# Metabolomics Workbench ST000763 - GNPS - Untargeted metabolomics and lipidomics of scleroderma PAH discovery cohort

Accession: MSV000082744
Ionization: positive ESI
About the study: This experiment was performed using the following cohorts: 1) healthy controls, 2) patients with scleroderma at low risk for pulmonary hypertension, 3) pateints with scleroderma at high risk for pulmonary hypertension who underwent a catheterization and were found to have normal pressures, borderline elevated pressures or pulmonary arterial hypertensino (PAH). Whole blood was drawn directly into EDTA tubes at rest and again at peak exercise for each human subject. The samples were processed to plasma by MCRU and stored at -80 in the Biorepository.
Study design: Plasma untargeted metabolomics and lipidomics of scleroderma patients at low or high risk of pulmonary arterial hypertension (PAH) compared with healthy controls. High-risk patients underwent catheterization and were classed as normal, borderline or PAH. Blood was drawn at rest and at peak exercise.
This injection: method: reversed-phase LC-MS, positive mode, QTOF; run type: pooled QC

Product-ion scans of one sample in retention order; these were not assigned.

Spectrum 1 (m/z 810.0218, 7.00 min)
strong (>30%): 184.0733
medium (5-30%): 626.5114 784.5829 785.5893 787.5887 789.6319 807.0504
weak (<5%): 125.0028 626.5480 651.5172 677.5228 750.4952 761.6205 775.5154 810.0333

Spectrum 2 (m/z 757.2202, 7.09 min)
strong (>30%): 184.0724 616.5637
medium (5-30%): 574.4940 614.5544 697.4969 698.4992
weak (<5%): 184.0932

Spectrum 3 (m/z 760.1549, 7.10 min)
strong (>30%): 184.0730
medium (5-30%): 185.0761
weak (<5%): 124.9995

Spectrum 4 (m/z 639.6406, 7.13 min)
strong (>30%): 88.1138 639.6392
medium (5-30%): 534.5251 552.5355 622.3180
weak (<5%): 264.2676 510.1892

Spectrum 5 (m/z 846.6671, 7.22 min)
strong (>30%): 788.6163
medium (5-30%): 184.0735

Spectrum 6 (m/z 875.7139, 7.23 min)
strong (>30%): 788.6152
medium (5-30%): 184.0735

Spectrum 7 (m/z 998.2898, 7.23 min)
strong (>30%): 998.2871
medium (5-30%): 281.0517 341.0183 355.0705 371.1005 429.0899 445.1195 503.1083 963.2554
weak (<5%): 221.0854 223.0618 267.0009 297.0812 415.0428 519.1387 947.2032

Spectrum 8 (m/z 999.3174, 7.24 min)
strong (>30%): 281.0522 341.0193 355.0710 356.0701 371.1012 372.1026 429.0881 430.0898 445.1197 446.1214 503.1091 504.1036 964.2523
medium (5-30%): 221.0838 223.0666 266.9987 268.0023 282.0536 297.0858 342.0229 416.0357 519.1359 520.1434 948.2208 996.1027
weak (<5%): 415.0304

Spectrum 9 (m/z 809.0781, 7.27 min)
strong (>30%): 625.5729 749.5637
medium (5-30%): 146.9825 184.0747 580.5164 580.5423 624.5658 651.5933 667.5754 721.5728 724.5623 725.5654 748.5526 748.5787 749.4978 750.5762 751.5350 774.5648 780.5861 783.6249 783.6553 784.5856 784.6495 809.0764
weak (<5%): 579.5286 721.5353 777.5623 796.5043

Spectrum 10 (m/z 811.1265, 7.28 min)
strong (>30%): 184.0736
medium (5-30%): 785.6543 788.6194 793.6580 807.6302
weak (<5%): 748.5586

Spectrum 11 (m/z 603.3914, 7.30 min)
strong (>30%): 88.1137
medium (5-30%): 89.1180 370.3512

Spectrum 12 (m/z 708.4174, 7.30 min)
strong (>30%): 667.2381 708.4169
medium (5-30%): 88.1140 691.5291
weak (<5%): 369.3537 557.4616 593.5135 651.1902 651.2120

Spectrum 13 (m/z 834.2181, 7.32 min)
strong (>30%): 834.2202
medium (5-30%): 184.0733 281.0497 355.0708 371.1019 429.0881 445.1211 650.5817 651.5883 774.5723 775.5766
weak (<5%): 223.0627 267.0012 297.0825 341.0182 447.0974 606.5515 746.5858 776.6232

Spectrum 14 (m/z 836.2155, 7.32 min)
strong (>30%): 836.2168
medium (5-30%): 184.0735 355.0712 356.0726 357.0709 371.1014 372.1020 373.1002 653.5461 777.5425
weak (<5%): 223.0651 281.0507 282.0499 283.0456 341.0195 343.0173 429.0885 430.0905 431.0851 445.1204 446.1252 447.1144 449.1006 631.5682 651.5237 776.5905 833.6470 834.6406

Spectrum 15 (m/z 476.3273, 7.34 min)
strong (>30%): 347.1779 403.2393 459.3032 476.3327
medium (5-30%): 235.0509 291.1169

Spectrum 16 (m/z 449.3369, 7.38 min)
strong (>30%): 59.0634 449.3392
medium (5-30%): 419.3136
weak (<5%): 419.8130

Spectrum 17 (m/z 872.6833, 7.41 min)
strong (>30%): 814.6314
medium (5-30%): 184.0732
weak (<5%): 219.1762 813.5709

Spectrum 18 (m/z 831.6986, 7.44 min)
strong (>30%): 831.6890
medium (5-30%): 184.0731 773.6425
weak (<5%): 185.0774 771.6089 772.6144 813.6910

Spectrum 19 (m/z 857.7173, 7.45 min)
strong (>30%): 799.6663 857.7076
medium (5-30%): 184.0727
weak (<5%): 797.6329

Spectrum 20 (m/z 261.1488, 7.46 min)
strong (>30%): 98.9759
medium (5-30%): 99.9771 140.0049 141.0016 159.0337 159.0613 159.9945 160.0052 160.0403 177.0704 191.0831 201.0244 201.0647 219.0861 219.1195

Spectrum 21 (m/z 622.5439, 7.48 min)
strong (>30%): 337.2756 587.5048 622.5367
medium (5-30%): 299.2657 323.2557 325.2754 327.2858 335.2603 339.2909 566.2463 604.6015 605.5088 605.5399
weak (<5%): 69.0722 263.2469 264.2720 289.2418 311.2516 510.1916 620.5704

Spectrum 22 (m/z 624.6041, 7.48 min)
strong (>30%): 624.6099
medium (5-30%): 59.0631 88.1149 234.1142 327.2395 327.2738 338.2855 435.3492 589.5037 606.5864 606.6262 607.5204
weak (<5%): 55.0593 109.1016 184.0723 233.0711 233.1685 263.2382 295.0969 327.2582 327.2932 369.3611 571.5568 575.5183 589.4826 589.5272

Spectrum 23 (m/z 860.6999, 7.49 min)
strong (>30%): 802.6493
medium (5-30%): 184.0742 773.6268 801.5441 801.6725 822.6562
weak (<5%): 772.6190 829.6395 830.6404

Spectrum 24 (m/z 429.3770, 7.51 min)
strong (>30%): 165.0910 429.3715
weak (<5%): 59.0739 71.0869 103.1364 137.0986 149.0990 163.1113 173.0905 177.0910 191.1055 205.1234 215.1410 219.1345 303.2387 383.3235 401.3504 411.3576

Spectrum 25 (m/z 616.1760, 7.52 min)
strong (>30%): 616.1761
medium (5-30%): 557.1616
weak (<5%): 498.1525

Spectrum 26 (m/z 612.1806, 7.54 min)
strong (>30%): 577.5103 612.1863
medium (5-30%): 312.2613 313.2722 314.2765 315.2809 337.2723 338.2765 339.2820 340.2907 341.3000 355.0693 357.0683 576.5105 595.5285
weak (<5%): 263.2352 283.0523 311.2565 356.0588

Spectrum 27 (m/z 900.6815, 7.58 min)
strong (>30%): 813.6847 900.6701
medium (5-30%): 184.0729

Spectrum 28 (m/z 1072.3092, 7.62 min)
strong (>30%): 1072.3052
medium (5-30%): 281.0510 355.0698 371.1012 429.0887 445.1198 503.1058 1037.2698
weak (<5%): 221.0845 223.0637 266.9982 297.0814 341.0177 415.0370 519.1387 577.1255 799.1817 815.2139 1021.2364

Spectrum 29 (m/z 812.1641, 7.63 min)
strong (>30%): 184.0738 787.6713 788.6761 809.6505 810.6548 812.1661
medium (5-30%): 626.5900 627.5905 628.5913 652.5999 653.6026 750.5805 751.5822 752.5708 752.6027 776.5938 777.5849
weak (<5%): 185.0756

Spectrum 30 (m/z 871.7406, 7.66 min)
strong (>30%): 813.6844
medium (5-30%): 184.0739 871.7366

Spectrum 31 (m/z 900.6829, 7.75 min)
strong (>30%): 813.6824 900.6802
medium (5-30%): 184.0727 842.6639
weak (<5%): 841.5975

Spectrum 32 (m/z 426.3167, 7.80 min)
strong (>30%): 426.3210
medium (5-30%): 162.9447 222.0207 262.2521 417.3158
weak (<5%): 86.1058 88.1116 100.1142 102.1264 240.0396 264.2713 339.2336 368.2173 391.3131

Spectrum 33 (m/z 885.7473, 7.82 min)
strong (>30%): 827.6909
medium (5-30%): 184.0740 885.7432

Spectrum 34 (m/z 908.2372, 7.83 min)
strong (>30%): 908.2383
medium (5-30%): 355.0688 371.1014 429.0889 445.1201
weak (<5%): 223.0635 266.9999 281.0509 297.0833 341.0178 503.1059 519.1390 521.1181 823.6586

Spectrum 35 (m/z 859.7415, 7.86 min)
strong (>30%): 801.6833
medium (5-30%): 184.0729 859.7349

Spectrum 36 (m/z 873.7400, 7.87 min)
strong (>30%): 814.5840 815.6987 873.7491
medium (5-30%): 184.0732 786.5977 801.6896 814.6844 843.6381
weak (<5%): 690.5898 786.6498 815.6198

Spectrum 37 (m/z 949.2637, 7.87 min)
strong (>30%): 949.2618
medium (5-30%): 742.5693
weak (<5%): 59.0624 764.5453 825.6739 845.6432 864.6494 889.6519 891.6927

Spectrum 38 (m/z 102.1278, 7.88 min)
strong (>30%): 60.0479 60.0846 102.1293
weak (<5%): 58.0684 74.0990

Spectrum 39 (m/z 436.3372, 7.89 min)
strong (>30%): 149.0225 391.2937 436.3411
medium (5-30%): 167.0343 261.1455 279.1628 353.2044 391.2787 419.3283
weak (<5%): 71.0869 88.1128 113.1278 279.1512

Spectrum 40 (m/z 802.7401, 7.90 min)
strong (>30%): 184.0731 185.0764
medium (5-30%): 784.6783 800.1243
weak (<5%): 125.0005

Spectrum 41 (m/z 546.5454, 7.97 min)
strong (>30%): 151.0954 546.5470
medium (5-30%): 89.0609 347.3186
weak (<5%): 133.0887 156.1127 280.3076 333.2986 529.5109

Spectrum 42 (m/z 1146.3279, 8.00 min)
strong (>30%): 1146.3236
medium (5-30%): 355.0701 371.1009 429.0884 445.1193 503.1061 1111.2889
weak (<5%): 221.0838 223.0634 266.9986 281.0511 295.1016 297.0804 341.0175 415.0374 519.1379 577.1255 651.1449 741.1926 873.2019 889.2320 1095.2616 1142.6663

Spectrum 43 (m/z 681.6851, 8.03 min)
strong (>30%): 664.4572 681.6879
medium (5-30%): 59.0619 60.0832 88.1117 236.2430 440.2019 496.2618 552.3252 576.5469 607.3993 608.3911
weak (<5%): 495.2596 551.3369 594.5609 664.5032

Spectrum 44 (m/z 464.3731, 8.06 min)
strong (>30%): 74.0976 464.3779
medium (5-30%): 88.1146 377.2034 429.3622
weak (<5%): 165.0439 341.0236 447.1396 447.3560

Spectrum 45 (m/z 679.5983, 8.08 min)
strong (>30%): 59.0636 679.5997
medium (5-30%): 602.5827 620.6041
weak (<5%): 102.1285 262.2537 369.3468 379.2895 380.2892 381.2964 382.3048 584.5871 602.5159 603.5877 619.1869 662.5572 662.6451

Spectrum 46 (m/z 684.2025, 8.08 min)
strong (>30%): 684.2012
medium (5-30%): 341.0182 355.0698 429.0893 616.1758
weak (<5%): 147.0699 207.0319 221.0842 267.0023 281.0510 355.0380 400.9720 400.9915 445.1155 489.0559 638.1656 666.6295

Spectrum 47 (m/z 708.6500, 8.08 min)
strong (>30%): 88.1135 603.5933 708.6406
medium (5-30%): 88.0754 318.1916 495.2740 591.5988 621.6124 663.4499
weak (<5%): 100.1136 593.5262 607.3808

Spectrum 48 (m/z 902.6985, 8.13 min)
strong (>30%): 815.7026 902.6976
medium (5-30%): 184.0732
weak (<5%): 843.6127 844.6876

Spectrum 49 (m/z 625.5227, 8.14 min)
strong (>30%): 625.5280
medium (5-30%): 59.0637 222.0880 295.1065 296.1055 444.1394 607.6050 607.6435
weak (<5%): 207.0336 281.0587 413.2729

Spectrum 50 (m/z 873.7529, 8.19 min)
strong (>30%): 815.6985 873.7423
medium (5-30%): 184.0734

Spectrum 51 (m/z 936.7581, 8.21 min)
strong (>30%): 878.6975
medium (5-30%): 184.0735 851.6751
